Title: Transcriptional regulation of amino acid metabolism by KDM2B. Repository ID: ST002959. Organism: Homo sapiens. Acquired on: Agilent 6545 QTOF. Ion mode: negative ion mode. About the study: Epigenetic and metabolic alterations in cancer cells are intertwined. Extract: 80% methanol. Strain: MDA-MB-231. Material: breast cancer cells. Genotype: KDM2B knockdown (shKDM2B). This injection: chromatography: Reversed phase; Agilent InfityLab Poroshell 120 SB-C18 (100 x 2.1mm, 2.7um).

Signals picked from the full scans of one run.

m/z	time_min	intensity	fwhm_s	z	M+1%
310.9939	13.19	5.2e4	9	-	-
470.0324	13.19	4.5e4	97	-	-
138.9057	13.19	4.3e4	19	-	-
366.1672	13.19	4.0e4	5	-	-
289.1779	13.19	3.9e4	6	-	-
435.0076	13.20	1.8e5	117	1	20
481.0130	13.20	1.3e5	12	-	-
429.0174	13.20	9.2e4	5	-	-
367.0195	13.20	9.2e4	7	-	-
432.2317	13.20	8.5e4	4	-	-
501.1885	13.20	7.6e4	6	1	27
148.9176	13.20	4.3e4	26	-	-
615.0287	13.20	3.8e4	32	-	-
255.1602	13.21	9.1e4	5	-	-
194.0296	13.21	6.0e4	65	-	-
479.0333	13.23	1.3e5	126	-	-
283.1011	13.24	2.1e5	6	1	17
403.0018	13.24	1.3e5	63	-	-
337.0093	13.24	1.3e5	31	-	-
443.0149	13.24	1.1e5	116	-	-
331.0463	13.24	8.8e4	24	-	-
329.2336	13.24	4.5e4	9	-	-
481.0305	13.25	1.1e5	16	-	-
265.0324	13.25	1.0e5	59	-	-
399.0081	13.25	1.0e5	5	-	-
187.0424	13.25	5.5e4	6	-	-
431.0324	13.26	1.1e5	24	1	23
285.1704	13.26	9.9e4	4	1	19
230.0538	13.27	1.0e5	71	-	-
271.1915	13.27	8.0e4	7	-	-
268.9854	13.27	5.8e4	9	-	-
425.0061	13.28	8.5e4	11	-	-
493.0126	13.28	8.4e4	4	-	-
609.0390	13.28	6.4e4	87	-	-
585.0201	13.28	3.9e4	55	-	-
264.9904	13.29	1.6e5	6	1	10
399.0257	13.29	8.8e4	6	-	-
333.0774	13.30	3.0e5	5	-	-
393.0632	13.30	1.9e5	4	1	22
463.0024	13.30	1.0e5	75	-	-
